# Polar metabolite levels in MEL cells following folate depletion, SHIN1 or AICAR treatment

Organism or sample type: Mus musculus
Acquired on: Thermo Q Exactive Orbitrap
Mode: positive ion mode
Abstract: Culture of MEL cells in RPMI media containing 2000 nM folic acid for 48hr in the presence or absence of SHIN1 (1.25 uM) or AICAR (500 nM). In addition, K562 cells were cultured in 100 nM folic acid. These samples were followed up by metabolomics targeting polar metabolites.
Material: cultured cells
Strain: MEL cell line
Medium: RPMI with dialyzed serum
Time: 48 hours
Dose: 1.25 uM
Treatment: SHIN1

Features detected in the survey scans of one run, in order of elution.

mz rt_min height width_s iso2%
277.103 11.48 8.3e5 9 -
462.993 11.48 4.7e5 22 -
319.077 11.48 3.6e5 17 -
409.102 11.48 3.4e5 9 -
157.025 11.48 3.2e5 14 -
205.082 11.48 2.6e5 21 -
245.077 11.48 2.4e5 16 -
354.602 11.48 2.0e5 13 -
271.056 11.48 2.0e5 24 -
438.987 11.48 1.9e5 15 -
552.114 11.52 1.7e6 18 5
263.088 11.56 1.1e6 10 -
291.083 11.56 5.4e5 11 -
484.277 11.56 5.3e5 15 -
290.146 11.56 4.8e5 13 -
404.026 11.56 2.3e5 16 -
290.088 11.56 2.3e5 10 -
364.088 11.56 2.0e5 18 -
352.088 11.56 1.9e5 26 -
212.085 11.56 1.8e5 30 -
330.030 11.60 4.6e5 31 -
313.064 11.60 4.1e5 10 -
746.100 11.60 2.0e5 14 -
437.098 11.62 9.4e5 11 -
537.100 11.64 7.2e5 13 -
252.993 11.64 7.0e5 31 -
181.009 11.64 6.2e5 32 -
394.092 11.64 4.6e5 16 -
361.088 11.64 3.2e5 13 -
279.083 11.64 2.9e5 16 -
482.998 11.64 2.8e5 24 -
208.045 11.64 2.7e5 87 -
180.087 11.68 9.4e5 113 -
382.092 11.69 3.7e5 13 -
645.132 11.71 1.1e6 14 15
351.067 11.71 6.7e5 12 -
162.076 11.71 6.0e5 115 -
324.067 11.71 3.2e5 12 -
362.063 11.73 3.8e5 9 -
308.109 11.75 6.3e5 13 -
262.051 11.79 8.4e5 51 -
344.109 11.79 3.3e5 10 -
172.024 11.79 2.3e5 18 -
364.099 11.83 6.2e5 10 -
168.990 11.83 5.4e5 11 -
238.038 11.83 2.7e5 12 -
549.162 11.83 1.9e5 13 -
355.610 11.85 2.3e5 14 -
467.998 11.87 3.2e5 14 -
285.072 11.87 2.4e5 10 -
150.979 11.87 2.4e5 14 -
745.202 11.91 1.2e6 11 11
123.041 11.91 9.5e5 46 13
141.051 11.91 2.1e5 23 -
311.085 11.92 5.8e5 11 -
309.585 11.92 3.9e5 11 -
484.117 11.94 1.4e6 11 8
195.025 11.94 5.8e5 16 -
444.032 11.94 4.6e5 32 -
275.567 11.94 4.4e5 11 -
651.112 11.94 3.9e5 14 -
590.090 11.94 3.8e5 14 -
641.152 11.94 3.7e5 14 -
259.092 11.94 3.6e5 13 -
346.072 11.94 3.6e5 10 -
84.045 11.94 3.6e5 16 -
618.164 11.94 3.3e5 14 -
231.044 11.94 3.0e5 14 -
129.139 11.94 2.3e5 16 -
381.090 11.94 1.8e5 7 -
339.057 11.94 1.8e5 10 -
307.060 11.98 2.5e5 10 -
298.570 11.98 2.2e5 13 -
657.123 11.98 2.0e5 16 -
263.088 12.06 1.6e6 10 -
104.071 12.06 1.4e6 102 -
188.116 12.06 1.4e6 14 -
375.224 12.06 1.0e6 10 -
249.072 12.06 1.0e6 12 -
278.573 12.06 6.4e5 9 -
388.110 12.06 5.9e5 9 -
556.138 12.06 5.0e5 11 -
245.077 12.06 4.6e5 14 -
321.093 12.06 2.2e5 10 -
155.082 12.06 2.1e5 63 -
380.076 12.08 2.3e5 9 -
499.004 12.10 7.7e5 12 1
352.088 12.10 2.3e5 12 -
322.070 12.10 2.2e5 10 -
244.191 12.10 2.0e5 218 -
212.085 12.10 1.9e5 67 -
520.973 12.12 3.9e5 13 18
331.077 12.12 2.9e5 8 -
312.093 12.12 1.9e5 12 -
228.196 12.14 5.8e5 245 -
243.027 12.14 4.9e5 18 -
201.040 12.14 4.9e5 14 -
190.035 12.14 3.0e5 30 -
208.046 12.14 2.8e5 21 -
528.926 12.14 2.5e5 17 24
214.100 12.14 1.9e5 90 -
241.155 12.14 1.8e5 444 -
338.066 12.15 1.6e6 10 6
436.103 12.15 3.5e5 12 -
338.342 12.17 1.5e6 179 3
523.973 12.17 1.4e6 14 9
524.957 12.17 9.5e5 13 15
276.196 12.17 9.2e5 216 -
194.085 12.17 5.8e5 247 -
320.054 12.17 5.4e5 9 7
292.982 12.17 5.1e5 14 -
97.992 12.17 3.5e5 118 -
563.950 12.17 3.3e5 16 -
139.018 12.17 3.3e5 99 -
225.016 12.17 2.2e5 19 -
366.067 12.17 2.1e5 10 -
310.009 12.21 1.1e6 13 3
193.035 12.21 4.7e5 14 -
139.003 12.21 3.6e5 14 -
147.029 12.21 3.6e5 14 -
175.024 12.21 3.1e5 14 -
225.072 12.21 2.8e5 32 -
129.018 12.21 2.4e5 14 -
176.995 12.21 2.3e5 14 -
256.031 12.23 7.0e5 14 15
274.041 12.23 2.9e5 15 11
341.004 12.25 1.5e6 16 3
297.057 12.25 6.6e5 14 12
230.990 12.25 5.4e5 16 -
362.986 12.27 2.7e5 20 -
279.159 12.29 3.8e5 441 -
185.129 12.29 1.9e5 26 -
234.077 12.33 1.1e6 86 -
233.150 12.33 4.1e5 46 -
194.118 12.33 3.0e5 447 -
112.051 12.37 2.4e5 64 -
149.064 12.37 1.9e5 32 -
133.097 12.41 1.6e6 16 -
115.087 12.41 5.9e5 19 -
369.250 12.41 5.2e5 22 -
606.086 12.41 2.9e5 14 -
364.203 12.41 1.9e5 14 -
356.076 12.44 5.9e5 12 5
505.961 12.50 1.5e6 14 15
546.989 12.50 2.6e5 13 14
522.989 12.50 2.1e5 13 -
202.647 12.52 6.6e5 21 -
527.942 12.52 3.0e5 14 -
189.135 12.52 2.0e5 19 -
301.067 12.52 1.9e5 14 -
357.250 12.54 1.3e6 23 -
112.051 12.56 6.7e5 21 -
179.129 12.56 3.9e5 23 -
229.119 12.56 2.4e5 35 -
223.083 12.56 2.1e5 21 -
392.083 12.64 6.0e5 16 -
132.066 12.72 9.5e5 12 -
258.110 12.72 7.4e5 6 -
156.077 12.72 6.8e5 82 -
165.088 12.72 2.1e5 84 -
744.772 12.76 2.4e5 23 -
243.158 12.80 6.0e5 16 -
255.098 12.80 2.6e5 40 -
412.941 12.83 2.0e5 23 -
390.960 12.85 6.4e5 27 5
453.956 12.87 1.9e5 23 -
517.164 12.89 2.4e5 11 5
177.033 12.91 1.1e6 14 -
288.065 12.91 4.5e5 12 -
231.044 12.91 4.4e5 14 -
350.039 12.91 1.9e5 11 -
344.032 12.93 3.0e5 13 -
336.056 12.95 2.1e5 15 -
177.087 13.05 6.5e5 27 -
598.069 13.08 1.9e5 13 -
250.038 13.10 2.4e5 9 -
563.979 13.13 8.2e5 16 -
545.966 13.13 4.5e5 15 -
489.091 13.13 2.3e5 12 -
438.118 13.16 4.4e5 12 -
525.002 13.18 2.7e5 15 -
152.057 13.18 2.6e5 21 -
586.995 13.18 2.1e5 15 -
289.140 13.20 4.0e5 26 -
261.121 13.20 2.3e5 84 -
334.077 13.23 3.6e5 15 -
250.051 13.23 2.2e5 75 -
455.082 13.26 1.3e6 12 -
477.064 13.26 1.9e5 12 -
779.337 13.38 2.3e5 27 -
169.134 13.38 2.1e5 463 -
366.067 13.38 1.8e5 15 -
779.429 13.40 4.1e5 34 -
714.393 13.40 1.9e5 24 -
366.215 13.43 2.4e5 15 -
90.095 13.45 5.9e5 18 -
154.124 13.45 5.9e5 18 -
135.088 13.45 3.9e5 18 -
128.071 13.45 3.2e5 22 -
84.081 13.45 2.9e5 16 -
136.100 13.45 2.7e5 16 -
779.884 13.45 2.4e5 7 -
660.057 13.45 2.2e5 34 -
154.130 13.45 2.0e5 16 -
216.632 13.48 5.1e5 19 -
218.187 13.48 2.9e5 49 -
612.624 13.48 2.0e5 27 -
714.727 13.50 9.2e5 36 -
714.644 13.50 8.9e5 42 -
714.477 13.50 4.8e5 30 -
779.611 13.50 4.5e5 37 -
612.839 13.50 2.0e5 24 -
779.793 13.53 2.9e5 19 -
612.767 13.53 2.3e5 31 -
659.826 13.55 5.0e5 37 -
612.696 13.58 2.0e5 15 -
659.980 13.60 3.6e5 24 -
483.104 13.60 9.2e5 12 -
505.086 13.60 1.8e5 10 -
714.810 13.62 7.5e5 39 -
779.702 13.62 3.8e5 28 -
857.472 13.62 2.6e5 6 -
714.560 13.65 8.8e5 36 -
714.978 13.65 4.4e5 28 -
715.061 13.67 3.4e5 19 -
175.127 13.70 4.1e5 9 -
659.903 13.77 5.4e5 9 -
138.106 13.77 4.0e5 6 -
175.111 13.80 8.6e5 10 -
714.894 13.80 7.5e5 34 -
70.065 13.80 4.4e5 10 -
154.045 13.80 3.2e5 467 -
779.519 13.82 4.1e5 18 -
175.057 13.82 2.8e5 16 -
144.982 13.82 2.7e5 85 -
857.470 13.82 2.1e5 9 -
175.112 13.85 9.1e5 16 -
177.123 13.85 5.2e5 25 -
659.670 13.85 4.3e5 9 -
659.595 13.85 3.2e5 34 -
612.695 13.85 2.9e5 6 -
245.113 13.85 2.5e5 28 -
714.392 13.85 2.2e5 13 -
158.093 13.87 9.4e5 25 -
112.087 13.87 7.2e5 21 -
659.749 13.87 4.6e5 37 -
129.114 13.87 3.7e5 15 -
146.093 13.87 2.3e5 38 -
219.109 13.87 2.0e5 16 -
157.109 13.87 1.9e5 24 -
197.101 13.90 9.4e5 21 -
386.207 13.90 7.9e5 17 -
116.071 13.90 7.7e5 19 -
70.065 13.90 5.9e5 10 -
219.083 13.90 4.0e5 21 -
174.088 13.90 3.4e5 24 -
173.104 13.90 2.9e5 18 -
207.109 13.90 2.6e5 19 -
184.130 13.92 5.6e5 24 -
145.109 13.92 3.7e5 18 -
75.076 13.92 1.9e5 19 -
138.106 13.94 1.0e6 18 -
136.103 13.94 4.6e5 21 -
175.112 13.97 9.9e5 15 -
175.182 13.99 3.0e5 18 -
481.088 13.99 2.9e5 13 -
287.244 13.99 2.0e5 46 -
175.128 14.02 9.7e5 19 -
659.825 14.02 3.1e5 6 -
120.095 14.02 1.9e5 16 -
270.148 14.04 2.5e5 32 -
175.057 14.04 2.0e5 7 -
336.056 14.04 1.8e5 14 -
185.136 14.07 2.1e5 12 -
156.077 14.49 3.5e5 155 -
147.077 14.49 2.8e5 111 -
252.163 14.67 5.0e5 22 -
141.139 14.76 2.9e5 61 -
164.067 14.76 2.7e5 206 -
89.107 14.79 6.7e5 57 -
119.082 15.63 3.9e5 43 -
104.071 15.68 9.4e5 105 -
128.107 15.68 6.7e5 391 -
89.107 15.68 6.4e5 145 -
261.121 15.68 2.6e5 156 -
72.081 16.01 4.9e5 215 -
163.072 16.43 8.7e5 165 3
75.055 16.81 5.8e5 17 -
75.055 17.01 8.0e5 30 -
172.133 17.06 2.3e5 340 -
143.040 17.08 4.0e5 181 -
105.066 17.26 1.9e5 31 -
165.087 17.41 9.4e5 30 -
250.051 17.51 4.8e5 21 8
203.223 17.56 6.8e5 226 -
140.972 17.61 4.4e5 46 -
166.975 17.61 2.8e5 22 -
130.958 17.65 8.6e5 7 -
128.947 17.65 7.4e5 16 -
128.947 17.65 3.0e5 13 -
162.929 17.65 1.9e5 23 -
128.948 17.70 1.4e6 11 -
186.944 17.70 2.6e5 40 -
268.894 17.70 2.1e5 17 -
144.928 17.73 1.5e6 7 -
484.896 17.73 2.3e5 37 -
292.908 17.73 2.2e5 17 -
212.033 17.75 8.5e5 23 -
128.992 17.75 5.0e5 7 -
128.916 17.75 5.0e5 6 -
202.922 17.75 3.4e5 26 -
180.964 17.77 3.4e5 36 -
234.929 17.80 6.0e5 16 -
447.348 17.80 2.8e5 3 -
234.902 17.80 2.5e5 7 -
374.857 17.80 1.8e5 20 -
435.856 17.82 9.8e5 18 -
623.829 17.82 9.7e5 14 -
499.829 17.82 6.3e5 14 -
791.795 17.82 6.1e5 18 -
968.778 17.82 5.4e5 17 -
917.768 17.82 4.0e5 11 -
488.841 17.82 3.7e5 16 -
667.794 17.82 3.1e5 17 -
937.777 17.82 2.5e5 13 -
413.267 17.82 2.3e5 21 -
340.865 17.82 2.2e5 16 -
910.722 17.82 2.0e5 16 -
382.879 17.82 4.2e5 18 -
822.795 17.84 1.7e6 18 -
354.895 17.84 1.6e6 20 -
720.776 17.84 1.5e6 18 -
906.778 17.84 1.3e6 18 -
800.813 17.84 1.3e6 18 -
760.794 17.84 1.1e6 18 -
236.922 17.84 1.1e6 24 -
764.739 17.84 1.1e6 18 -
804.759 17.84 1.1e6 20 -
610.866 17.84 1.0e6 17 -
601.848 17.84 9.8e5 17 -
884.795 17.84 9.4e5 17 -
694.848 17.84 8.9e5 20 -
643.839 17.84 8.8e5 18 -
826.741 17.84 8.7e5 18 -
612.838 17.84 8.4e5 18 -
342.886 17.84 7.9e5 20 -
539.848 17.84 7.5e5 17 -
696.821 17.84 7.4e5 17 -
928.760 17.84 7.2e5 18 -
811.804 17.84 7.1e5 16 -
707.812 17.84 6.9e5 17 -
559.857 17.84 6.4e5 14 -
603.821 17.84 5.9e5 14 -
718.804 17.84 5.3e5 16 -
758.821 17.84 5.0e5 11 -
853.794 17.84 4.7e5 16 -
813.777 17.84 4.4e5 13 -
875.776 17.84 4.3e5 14 -
583.811 17.84 4.2e5 16 -
687.803 17.84 4.1e5 14 -
954.686 17.84 4.1e5 21 -
645.811 17.84 4.1e5 17 -
594.803 17.84 3.8e5 16 -
948.767 17.84 3.8e5 13 -
802.785 17.84 3.7e5 16 -
729.794 17.84 3.5e5 14 -
866.761 17.84 3.5e5 10 -
842.803 17.84 3.1e5 11 -
870.702 17.84 2.8e5 16 -
751.775 17.84 2.6e5 14 -
708.313 17.84 2.4e5 7 -
102.974 17.84 2.3e5 17 -
226.937 17.84 2.1e5 36 -
697.322 17.84 2.1e5 7 -
709.785 17.84 2.0e5 10 -
888.740 17.84 1.9e5 9 -
448.851 17.85 4.2e5 17 -
477.847 17.85 3.8e5 9 -
782.776 17.87 1.6e6 18 -
581.839 17.87 1.0e6 14 -
358.918 17.87 1.0e6 22 -
698.766 17.87 9.9e5 18 -
685.830 17.87 8.5e5 16 -
769.812 17.87 8.1e5 14 -
727.821 17.87 7.8e5 14 -
665.821 17.87 7.0e5 14 -
780.803 17.87 7.0e5 16 -
519.840 17.87 6.2e5 16 -
749.803 17.87 6.0e5 11 -
634.821 17.87 5.5e5 17 -
455.865 17.87 4.9e5 13 -
771.785 17.87 4.5e5 17 -
886.766 17.87 4.4e5 10 -
590.857 17.87 4.4e5 17 -
487.869 17.87 4.2e5 14 -
413.860 17.87 4.0e5 17 -
855.766 17.87 3.3e5 11 -
170.951 17.87 3.3e5 24 -
848.723 17.87 2.7e5 7 -
442.901 17.87 2.3e5 24 -
